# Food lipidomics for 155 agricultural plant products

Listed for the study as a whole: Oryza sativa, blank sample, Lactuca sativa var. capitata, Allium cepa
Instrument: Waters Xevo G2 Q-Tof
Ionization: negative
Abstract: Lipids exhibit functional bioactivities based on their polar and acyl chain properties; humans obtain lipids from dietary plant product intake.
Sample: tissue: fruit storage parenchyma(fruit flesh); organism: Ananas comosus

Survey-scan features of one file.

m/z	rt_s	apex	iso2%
825.666	326	4.2e2	-
1023.732	326	3.4e2	-
863.639	326	6.0e2	-
763.632	326	4.4e2	-
1004.660	326	3.0e2	-
696.455	326	2.8e2	-
958.669	326	2.5e2	-
1038.698	327	6.4e2	-
144.880	327	4.0e2	-
873.641	327	3.8e2	-
796.601	327	3.3e2	-
107.027	327	2.7e2	-
868.607	327	5.8e2	-
701.506	327	3.4e2	-
286.758	327	2.4e2	-
975.737	328	3.3e2	-
1004.680	328	3.2e2	-
195.808	328	3.2e2	-
762.497	328	2.5e2	-
697.473	328	6.6e2	-
891.694	328	4.3e2	-
880.675	328	4.1e2	-
907.692	328	3.6e2	-
974.716	328	2.6e2	-
972.567	328	2.3e2	-
693.450	328	4.3e2	-
909.674	328	2.4e2	-
880.650	329	6.9e2	-
975.713	329	3.5e2	-
969.573	329	2.4e2	-
200.859	329	2.0e2	-
859.628	329	4.4e2	-
698.480	329	2.7e2	-
1072.734	330	4.6e2	-
148.052	330	3.3e2	-
1002.756	330	3.3e2	-
527.414	330	3.0e2	-
804.576	330	2.3e2	-
115.008	330	2.1e2	-
1000.727	331	6.4e2	-
1014.700	331	3.8e2	-
1050.727	331	3.4e2	-
1034.542	331	2.3e2	-
970.673	331	6.3e2	-
142.882	331	4.5e2	-
860.626	331	4.5e2	-
485.277	331	2.0e2	-
867.625	331	4.3e2	-
941.712	331	3.8e2	-
675.477	331	3.7e2	-
916.707	331	3.7e2	-
1038.516	331	3.0e2	-
928.580	331	2.8e2	-
318.720	331	2.0e2	-
859.613	332	4.5e2	-
945.702	332	2.4e2	-
1035.562	332	3.0e2	-
101.934	332	2.6e2	-
1078.752	332	2.4e2	-
191.019	332	4.0e2	-
106.041	332	2.6e2	-
324.713	332	2.0e2	-
1000.745	332	4.5e2	-
868.593	332	3.7e2	-
905.724	332	2.6e2	-
895.659	333	6.0e2	-
956.636	333	5.9e2	-
799.605	333	5.8e2	-
921.695	333	3.9e2	-
142.878	333	3.2e2	-
955.661	333	3.1e2	-
831.602	333	2.6e2	-
758.461	333	2.3e2	-
990.711	333	3.6e2	-
830.587	333	3.2e2	-
121.040	333	2.8e2	-
138.017	333	2.2e2	-
991.705	333	4.9e2	-
693.450	333	4.7e2	-
1079.758	333	4.0e2	-
672.477	333	4.6e2	-
799.592	333	4.5e2	-
191.022	333	4.2e2	-
197.807	333	3.9e2	-
1059.737	334	6.1e2	-
1047.748	334	4.1e2	-
864.660	334	3.9e2	-
320.719	334	4.2e2	-
148.047	334	2.6e2	-
759.465	334	3.1e2	-
800.593	334	2.0e2	-
986.665	335	6.3e2	-
124.049	335	2.9e2	-
869.622	335	2.8e2	-
187.943	335	2.5e2	-
670.448	335	5.3e2	-
863.667	335	5.9e2	-
857.627	335	4.3e2	-
219.849	335	3.7e2	-
1059.712	335	1.9e2	-
115.003	335	4.0e2	-
925.642	335	2.2e2	-
969.594	335	2.0e2	-
826.673	336	3.3e2	-
874.695	336	4.7e2	-
818.663	336	3.1e2	-
694.464	336	3.1e2	-
288.754	336	2.1e2	-
324.715	336	1.9e2	-
125.039	336	3.9e2	-
868.612	337	5.6e2	-
698.477	337	5.0e2	-
763.474	337	4.5e2	-
299.199	337	4.8e2	-
107.023	337	1.9e2	-
322.718	337	6.5e2	-
637.584	337	6.1e2	-
320.716	337	4.3e2	-
134.892	338	5.2e2	-
858.643	338	4.1e2	-
969.609	338	3.5e2	-
119.021	338	2.6e2	-
144.881	338	6.1e2	-
672.467	338	5.3e2	-
627.543	338	2.8e2	-
799.606	338	2.7e2	-
868.614	338	4.1e2	-
191.021	338	3.3e2	-
804.585	339	5.5e2	-
860.625	339	3.9e2	-
144.921	339	3.2e2	-
874.702	339	1.9e2	-
324.711	339	5.8e2	-
197.807	339	4.3e2	-
986.659	339	1.9e2	-
697.482	339	6.1e2	-
159.976	339	5.6e2	-
759.457	339	2.8e2	-
139.006	339	2.1e2	-
882.644	340	4.9e2	-
430.627	340	2.7e2	-
219.844	340	4.6e2	-
776.649	340	3.8e2	-
121.040	340	2.6e2	-
324.722	340	2.5e2	-
876.648	340	6.1e2	-
758.469	340	2.3e2	-
195.814	340	3.8e2	-
700.493	341	6.9e2	-
191.016	341	6.2e2	-
157.929	341	2.4e2	-
921.708	341	2.4e2	-
199.807	341	2.0e2	-
1053.712	341	1.9e2	-
750.621	341	4.3e2	-
1018.668	341	3.8e2	-
798.609	341	3.3e2	-
675.491	341	2.6e2	-
838.680	341	6.6e2	-
999.664	341	4.9e2	-
751.607	341	3.2e2	-
771.455	341	2.5e2	-
713.640	341	5.3e2	-
896.687	341	4.1e2	-
670.445	341	3.7e2	-
200.862	341	3.6e2	-
137.006	341	2.8e2	-
693.450	341	2.7e2	-
115.000	342	5.5e2	-
977.717	342	5.0e2	-
759.659	342	3.3e2	-
844.615	342	2.6e2	-
1027.734	342	3.6e2	-
712.651	342	6.9e2	-
998.657	342	6.8e2	-
907.696	342	2.9e2	-
134.895	343	3.5e2	-
1018.687	343	2.9e2	-
670.460	343	4.2e2	-
144.882	343	5.0e2	-
701.506	343	4.5e2	-
121.040	343	2.0e2	-
976.738	343	6.5e2	-
697.484	343	5.4e2	-
136.047	343	3.5e2	-
970.603	343	2.0e2	-
977.735	344	6.4e2	-
762.498	344	2.8e2	-
197.811	344	4.8e2	-
984.688	344	4.4e2	-
299.202	344	4.4e2	-
123.055	344	3.7e2	-
713.655	344	2.5e2	-
748.630	345	4.7e2	-
1028.740	345	4.6e2	-
1050.568	345	4.0e2	-
187.939	345	2.0e2	-
1004.730	345	6.1e2	-
873.719	345	2.0e2	-
669.460	345	6.1e2	-
1048.552	345	3.5e2	-
195.813	345	3.3e2	-
148.053	345	3.0e2	-
195.807	346	4.1e2	-
892.607	346	2.5e2	-
969.644	346	6.5e2	-
869.637	346	5.0e2	-
978.726	346	3.3e2	-
693.448	346	6.0e2	-
672.473	346	2.9e2	-
884.631	347	6.6e2	-
1051.751	347	3.8e2	-
826.607	347	3.0e2	-
182.839	347	2.5e2	-
1064.710	347	6.1e2	-
700.495	347	5.5e2	-
984.698	347	4.3e2	-
1090.735	347	4.2e2	-
123.055	347	3.2e2	-
142.041	347	2.1e2	-
1075.743	347	6.3e2	-
121.039	347	2.4e2	-
1050.552	347	2.4e2	-
1000.672	347	4.8e2	-
812.630	347	4.1e2	-
675.500	347	3.8e2	-
201.957	347	2.6e2	-
878.658	348	4.0e2	-
763.495	348	2.2e2	-
1031.686	348	5.6e2	-
130.041	348	3.6e2	-
910.687	348	2.3e2	-
107.025	348	2.0e2	-
674.477	348	4.7e2	-
827.621	348	4.5e2	-
1065.678	348	3.1e2	-
101.933	348	2.6e2	-
137.008	348	2.5e2	-
1027.722	348	1.9e2	-
191.020	348	6.1e2	-
1090.717	348	4.9e2	-
876.680	349	4.8e2	-
1005.728	349	2.4e2	-
840.688	349	2.3e2	-
106.043	349	2.3e2	-
884.642	349	5.9e2	-
1188.715	349	2.0e2	-
199.804	349	4.0e2	-
868.611	349	3.8e2	-
670.462	349	3.4e2	-
813.623	350	3.2e2	-
144.922	350	2.4e2	-
876.670	350	5.9e2	-
698.471	350	4.9e2	-
125.033	350	2.1e2	-
869.643	350	6.2e2	-
745.632	350	6.0e2	-
182.836	350	4.3e2	-
885.637	350	3.8e2	-
903.689	350	6.8e2	-
320.714	350	4.2e2	-
1001.677	350	3.5e2	-
1061.749	350	2.7e2	-
682.624	351	5.5e2	-
195.809	351	3.6e2	-
1063.698	351	3.0e2	-
762.490	351	2.2e2	-
197.809	351	4.1e2	-
322.712	351	3.5e2	-
857.634	351	2.8e2	-
696.473	351	2.8e2	-
111.009	351	2.0e2	-
299.200	351	5.8e2	-
136.052	351	3.9e2	-
1003.760	351	5.4e2	-
693.453	351	3.4e2	-
884.633	352	4.4e2	-
698.635	352	3.3e2	-
142.882	352	3.2e2	-
683.640	352	3.1e2	-
736.470	352	3.3e2	-
160.048	352	3.1e2	-
798.612	352	2.0e2	-
195.812	352	6.7e2	-
800.619	352	5.7e2	-
670.447	352	5.1e2	-
134.036	352	3.1e2	-
746.630	352	6.0e2	-
868.601	352	3.8e2	-
693.443	353	2.7e2	-
801.616	353	4.2e2	-
730.645	353	3.4e2	-
527.456	353	6.0e2	-
762.471	353	2.8e2	-
719.622	354	6.0e2	-
318.719	354	2.4e2	-
134.895	354	3.9e2	-
672.469	354	3.6e2	-
698.483	355	4.1e2	-
800.611	355	3.8e2	-
197.807	355	5.2e2	-
191.016	355	3.9e2	-
674.473	355	2.4e2	-
886.666	355	5.0e2	-
136.049	355	4.2e2	-
159.973	355	2.8e2	-
1030.757	356	4.4e2	-
908.701	356	4.3e2	-
324.716	356	3.3e2	-
169.879	356	2.0e2	-
726.663	356	7.0e2	-
883.671	356	6.1e2	-
1012.678	356	5.5e2	-
142.879	356	4.4e2	-
950.656	356	2.1e2	-
772.668	356	6.7e2	-
764.634	356	5.1e2	-
125.036	356	4.6e2	-
675.487	356	2.2e2	-
853.692	356	2.4e2	-
119.028	356	2.3e2	-
1127.646	356	2.0e2	-
918.735	357	5.6e2	-
916.689	357	5.1e2	-
191.019	357	5.1e2	-
890.672	357	4.5e2	-
322.715	357	4.3e2	-
299.205	357	4.3e2	-
195.814	357	3.4e2	-
527.441	357	3.3e2	-
485.278	357	3.0e2	-
134.033	357	2.9e2	-
121.039	357	2.3e2	-
318.719	357	2.2e2	-
919.727	357	3.9e2	-
852.696	357	3.7e2	-
197.811	357	3.0e2	-
134.892	357	2.5e2	-
111.007	357	2.0e2	-
763.640	358	2.1e2	-
727.677	358	5.0e2	-
195.810	358	3.3e2	-
670.459	358	3.1e2	-
601.490	358	6.4e2	-
919.718	358	4.2e2	-
979.765	358	3.2e2	-
860.674	358	3.0e2	-
110.040	358	2.8e2	-
226.895	358	2.7e2	-
856.610	358	2.2e2	-
871.630	358	3.8e2	-
835.627	359	3.1e2	-
935.715	359	2.5e2	-
674.484	359	6.5e2	-
978.744	359	5.5e2	-
111.009	359	3.0e2	-
830.606	359	2.3e2	-
320.720	359	4.3e2	-
838.636	359	3.7e2	-
142.884	359	3.1e2	-
947.709	359	2.4e2	-
219.843	359	2.2e2	-
200.856	359	3.3e2	-
930.717	360	5.6e2	-
555.446	360	5.6e2	-
920.695	360	3.2e2	-
698.469	360	2.3e2	-
107.029	360	2.0e2	-
322.713	360	6.6e2	-
695.469	360	5.4e2	-
1439.883	360	3.7e2	-
182.836	360	2.4e2	-
1078.728	361	1.9e2	-
835.617	361	5.5e2	-
889.646	361	4.6e2	-
922.689	361	3.4e2	-
836.626	361	5.2e2	-
672.470	361	4.6e2	-
556.443	361	2.7e2	-
839.637	361	2.0e2	-
160.049	361	7.0e2	-
148.050	361	4.0e2	-
859.662	361	2.8e2	-
886.648	362	3.7e2	-
320.714	362	3.5e2	-
756.455	362	2.2e2	-
758.441	362	1.9e2	-
670.457	362	3.6e2	-
187.943	362	2.4e2	-
930.729	362	5.0e2	-
857.648	362	6.5e2	-
837.631	362	4.3e2	-
847.628	362	4.2e2	-
1053.763	362	3.7e2	-
1104.747	362	3.6e2	-
1077.718	362	3.1e2	-
159.982	363	2.5e2	-
894.600	363	2.2e2	-
1029.761	363	2.0e2	-
871.629	363	4.1e2	-
